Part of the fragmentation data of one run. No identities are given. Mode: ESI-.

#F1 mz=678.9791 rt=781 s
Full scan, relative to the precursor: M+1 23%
1. '166.9916': 100
2. '302.1892': 17
3. '314.9856': 17
4. '678.9806': 13
5. '61.0091': 9
6. '226.9520': 6
7. '653.0975': 6
8. '88.0836': 5
9. '103.0312': 5
10. '313.6691': 5
11. '54.9264': 5
12. '53.0354': 4

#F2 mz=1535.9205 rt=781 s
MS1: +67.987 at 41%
1. '279.2327': 100
2. '277.2182': 34
3. '152.9947': 20
4. '415.2251': 13
5. '1467.9034': 13
6. '302.2389': 11
7. '348.5548': 6
8. '267.3802': 6
9. '181.5872': 5
10. '137.1965': 5

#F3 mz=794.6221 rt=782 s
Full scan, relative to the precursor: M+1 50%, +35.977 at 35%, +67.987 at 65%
1. '219.0657': 100
2. '61.0018': 82
3. '779.5948': 54
4. '141.1030': 37
5. '251.2683': 36
6. '451.4086': 35
7. '56.9361': 34

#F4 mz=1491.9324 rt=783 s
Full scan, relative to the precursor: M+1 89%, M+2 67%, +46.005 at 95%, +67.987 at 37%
1. '279.2329': 100
2. '302.1906': 63
3. '152.9951': 46
4. '253.2175': 42
5. '415.2260': 21
6. '827.4207': 19
7. '1157.7076': 18
8. '173.8084': 18
9. '156.0189': 17
10. '549.0825': 16
11. '428.8707': 16
12. '953.7101': 15
13. '141.9791': 15
14. '117.0850': 14

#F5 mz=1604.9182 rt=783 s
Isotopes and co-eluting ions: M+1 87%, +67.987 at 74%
1. '279.2338': 100
2. '152.9954': 33
3. '1468.9214': 24
4. '449.8062': 18
5. '1511.8239': 17
6. '145.6889': 17

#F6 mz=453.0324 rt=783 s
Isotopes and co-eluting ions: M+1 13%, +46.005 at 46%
1. '453.0345': 100
2. '213.0141': 50
3. '143.0101': 29
4. '61.0115': 15
5. '432.9856': 7
6. '382.0300': 7
7. '75.9967': 7
8. '239.0125': 6
9. '86.8718': 5

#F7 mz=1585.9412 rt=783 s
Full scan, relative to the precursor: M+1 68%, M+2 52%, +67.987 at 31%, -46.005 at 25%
1. '279.2332': 100
2. '152.9950': 11
3. '711.8365': 8
4. '415.2299': 8
5. '669.9186': 8
6. '1417.8549': 7
7. '1233.5369': 7
8. '239.8232': 6
9. '666.6264': 6
10. '117.4142': 6

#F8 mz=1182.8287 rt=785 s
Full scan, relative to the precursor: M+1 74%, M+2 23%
1. '1165.7675': 100
2. '197.1291': 91
3. '155.0815': 90
4. '462.7500': 84
5. '354.4302': 73
6. '366.8035': 67

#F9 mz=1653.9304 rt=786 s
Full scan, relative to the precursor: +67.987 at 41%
1. '279.2329': 100
2. '302.1889': 32
3. '152.9951': 30
4. '435.5763': 18
5. '415.2245': 18
6. '358.0527': 17
7. '372.4258': 16
8. '156.8171': 15

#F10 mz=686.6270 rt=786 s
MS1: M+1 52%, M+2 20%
1. '61.0108': 100
2. '302.2443': 67
3. '676.9102': 57
4. '146.1634': 55
5. '89.8743': 54
6. '235.1428': 52
7. '479.6816': 52
8. '108.9204': 51

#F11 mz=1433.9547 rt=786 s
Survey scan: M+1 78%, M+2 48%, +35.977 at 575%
1. '279.2330': 100
2. '152.9948': 64
3. '265.2177': 37
4. '415.2262': 22
5. '475.6776': 12

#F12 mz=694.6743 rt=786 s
1. '61.0032': 100
2. '392.3908': 61
3. '97.0756': 53
4. '120.8379': 52
5. '61.0002': 52
6. '68.9728': 50

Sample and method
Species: Mus musculus
Mass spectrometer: Thermo Q Exactive HF-X Orbitrap
Sample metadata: strain: C57BL/6J; genotype: p53 K316P mutant; extract: water/methanol/MTBE liquid-liquid partition; material: liver; method: reversed phase C18 lipidomics, positive/negative switching; chromatography: Reversed phase; Acquity BEH C18 (100 x 2.1mm, 1.7um)
Study: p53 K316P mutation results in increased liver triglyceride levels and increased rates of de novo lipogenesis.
